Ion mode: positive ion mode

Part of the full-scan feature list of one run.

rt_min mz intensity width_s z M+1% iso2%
4.20 612.207 3.4e1 7 - - -
4.22 141.002 4.7e1 9 - - -
4.22 133.982 3.6e1 10 - - -
4.23 137.975 2.9e1 7 - - -
4.25 111.025 3.6e1 7 - - -
4.27 141.965 3.1e1 12 - - -
4.29 433.135 1.4e3 3 1 26 -
4.29 1245.310 7.6e2 4 1 60 57
4.29 623.155 6.7e2 4 - - -
4.29 1839.499 3.7e2 4 1 75 81
4.29 698.136 9.2e1 4 - - -
4.29 1844.518 5.8e1 4 - - -
4.30 595.197 2.0e4 6 1 30 -
4.30 236.198 3.1e2 4 - - -
4.30 1243.308 8.5e1 4 - - -
4.30 1783.586 4.4e1 4 - - -
4.30 111.028 3.4e1 9 - - -
4.32 565.188 5.3e2 3 - - -
4.32 741.266 2.2e2 10 - - -
4.32 546.085 1.5e2 4 - - -
4.32 723.081 5.6e1 5 - - -
4.34 449.130 2.0e3 3 1 27 -
4.34 1131.259 9.9e1 5 - - -
4.35 463.148 1.2e3 3 - - -
4.35 628.228 3.0e2 4 - - -
4.35 1275.321 2.6e2 4 - - -
4.37 625.212 2.5e4 4 - - -
4.37 653.168 5.8e2 6 2 65 -
4.37 1305.331 5.1e2 3 - - -
4.37 1307.338 3.5e2 3 - - -
4.37 727.145 2.7e2 6 1 37 58
4.37 678.126 1.7e2 4 - - -
4.37 317.085 6.0e1 6 - - -
4.37 521.069 4.6e1 5 - - -
4.39 287.070 6.9e2 6 - - -
4.39 1291.315 1.9e2 3 1 37 52
4.39 145.059 3.5e1 6 - - -
4.40 611.193 3.5e3 4 1 34 10
4.40 667.118 4.5e2 3 1 30 -
4.40 288.076 3.4e2 3 - - -
4.40 381.054 3.1e2 4 - - -
4.40 544.296 3.0e2 4 - - -
4.40 664.108 1.9e2 3 - - -
4.40 1280.307 1.0e2 4 - - -
4.40 502.044 9.8e1 4 - - -
4.40 739.081 4.1e1 7 - - -
4.40 633.177 3.9e1 5 - - -
4.42 514.283 7.0e2 4 - - -
4.42 140.999 4.0e1 11 - - -
4.44 154.977 3.3e1 38 - - -
4.46 771.272 1.6e2 5 - - -
4.47 595.198 1.9e3 4 1 32 8
4.47 464.152 4.6e1 8 - - -
4.49 101.972 4.9e1 32 - - -
4.51 167.116 1.1e2 4 - - -
4.51 282.082 4.7e1 7 - - -
4.51 176.978 3.0e1 7 - - -
4.51 133.983 3.0e1 19 - - -
4.52 153.138 4.3e1 4 - - -
4.54 145.061 2.9e1 4 - - -
4.54 107.092 2.9e1 5 - - -
4.57 101.974 3.4e1 7 - - -
4.59 207.151 6.6e1 3 - - -
4.59 111.025 5.6e1 8 - - -
4.63 707.090 6.3e1 5 - - -
4.63 582.377 4.0e1 4 - - -
4.64 579.203 2.4e4 5 1 27 5
4.64 433.137 1.1e4 5 1 11 3
4.64 1213.321 6.0e2 4 1 62 -
4.64 1791.511 5.2e2 3 1 88 -
4.64 676.155 3.3e2 6 1 37 49
4.64 1211.324 1.3e2 4 - - -
4.64 726.276 1.2e2 3 - - -
4.64 1217.317 1.1e2 4 - - -
4.64 674.147 7.0e1 4 1 55 -
4.66 595.198 2.9e2 4 - - -
4.66 530.091 2.9e2 6 - - -
4.66 287.073 2.0e2 6 - - -
4.66 532.081 1.6e2 10 - - -
4.66 717.178 1.3e2 9 - - -
4.66 632.118 1.2e2 6 - - -
4.66 571.120 1.1e2 7 - - -
4.66 635.134 5.9e1 7 - - -
4.66 680.143 5.3e1 6 - - -
4.68 468.275 1.1e2 4 1 31 -
4.69 625.208 4.9e1 8 - - -
4.71 609.213 9.9e3 4 1 27 -
4.71 463.147 2.0e3 4 1 25 -
4.71 612.232 1.7e2 5 - - -
4.71 711.149 1.6e2 4 - - -
4.71 708.164 1.3e2 3 - - -
4.71 724.174 5.7e1 4 - - -
4.71 737.098 3.7e1 3 - - -
4.73 303.068 7.7e1 4 - - -
4.74 438.261 5.9e2 5 - - -
4.74 147.054 1.2e2 7 - - -
4.76 498.286 9.9e2 4 1 33 9
4.80 528.300 3.3e2 4 1 31 -
4.80 140.964 3.7e1 19 - - -
4.81 141.968 4.7e1 58 - - -
4.85 468.274 6.6e2 4 1 34 -
4.88 541.207 7.6e1 6 - - -
4.90 512.236 7.5e1 4 - - -
4.91 735.121 6.7e1 4 - - -
4.93 498.284 2.2e3 4 1 34 8
4.93 340.099 2.7e2 4 - - -
4.93 394.064 2.6e2 4 - - -
4.93 208.084 2.5e2 3 - - -
4.93 231.988 1.7e2 5 - - -
4.93 647.162 1.6e2 3 - - -
4.93 175.048 1.1e2 3 1 14 -
4.93 322.233 9.2e1 6 - - -
4.93 225.090 7.7e1 6 - - -
4.95 339.092 7.9e1 4 - - -
4.97 177.065 1.3e2 5 - - -
5.02 435.042 4.4e1 7 - - -
5.03 399.029 5.2e1 9 - - -
5.05 737.342 4.6e1 10 - - -
5.07 1060.468 5.5e2 3 1 65 23
5.07 178.046 2.5e2 5 - - -
5.07 736.352 2.3e2 7 - - -
5.07 898.411 1.6e2 4 1 35 10
5.07 558.694 1.5e2 5 2 57 -
5.07 114.044 1.4e2 4 - - -
5.07 545.297 5.0e1 4 - - -
5.07 193.060 4.6e1 6 - - -
5.08 560.205 4.1e1 5 - - -
5.08 528.296 3.2e1 5 - - -
5.14 475.138 4.9e1 4 - - -
5.14 154.978 3.3e1 40 - - -
5.14 135.127 3.3e1 3 - - -
5.15 480.150 7.2e1 6 - - -
5.15 140.960 4.5e1 27 - - -
5.15 113.972 3.7e1 54 - - -
5.20 125.973 3.4e1 62 - - -
5.24 209.168 4.3e1 6 - - -
5.27 736.343 8.9e1 6 - - -
5.34 135.125 3.4e1 9 - - -
5.37 191.157 3.9e1 3 - - -
5.44 133.984 3.8e1 50 - - -
5.46 736.348 5.3e1 6 - - -
5.48 898.416 1.4e2 5 - - -
5.48 692.357 4.7e1 3 - - -
5.51 140.963 4.7e1 10 - - -
5.61 722.333 2.4e2 6 1 54 -
5.61 186.968 3.7e1 5 - - -
5.63 145.964 5.4e1 70 - - -
5.65 457.234 1.6e2 4 - - -
5.68 101.514 4.3e1 73 - - -
5.75 202.137 2.5e2 4 - - -
5.75 141.005 4.4e1 40 - - -
5.76 603.315 1.1e2 4 1 32 -
5.78 133.982 4.3e1 14 - - -
5.78 154.977 3.8e1 21 - - -
5.80 457.231 2.4e2 4 1 22 -
5.80 209.166 9.4e1 7 - - -
5.83 145.965 5.8e1 37 - - -
5.87 138.987 6.0e1 20 - - -
5.88 138.990 6.5e1 7 - - -
5.88 513.158 5.1e1 5 - - -
5.92 145.961 5.7e1 7 - - -
5.93 459.243 4.5e1 5 - - -
5.97 784.336 5.1e1 7 - - -
5.99 736.348 1.7e3 4 1 46 13
5.99 544.294 3.7e2 5 1 31 -
5.99 734.332 1.8e2 7 1 61 -
5.99 396.631 1.2e2 5 2 49 -
5.99 530.282 1.1e2 4 - - -
5.99 193.061 1.0e2 6 - - -
5.99 768.339 7.1e1 4 - - -
5.99 397.633 7.0e1 6 - - -
5.99 752.348 3.7e1 5 - - -
6.02 635.308 5.8e1 4 - - -
6.04 186.980 5.5e1 9 - - -
6.04 111.024 4.6e1 13 - - -
6.07 355.139 5.6e1 3 - - -
6.07 472.130 5.0e1 7 - - -
6.09 171.149 1.4e2 4 - - -
6.09 419.216 1.1e2 4 - - -
6.09 135.127 3.8e1 8 - - -
6.12 184.997 5.9e1 81 - - -
6.14 186.974 5.7e1 7 - - -
6.16 143.969 1.3e2 591 - - -
6.19 543.235 6.7e1 3 - - -
6.22 665.322 5.2e1 6 - - -
6.29 140.961 5.8e1 58 - - -
6.38 141.968 4.6e1 60 - - -
6.39 139.997 3.7e1 27 - - -
6.41 409.014 3.6e1 6 - - -
6.41 544.250 2.9e1 15 - - -
6.43 543.236 1.0e2 8 - - -
6.43 397.067 8.8e1 4 - - -
6.43 525.227 6.9e1 8 - - -
6.43 191.154 4.1e1 5 - - -
6.43 399.065 3.7e1 4 - - -
6.43 161.107 3.0e1 4 - - -
6.46 141.002 5.7e1 31 - - -
6.48 138.988 6.7e1 53 - - -
6.50 154.977 3.2e1 31 - - -
6.51 545.253 8.5e1 5 - - -
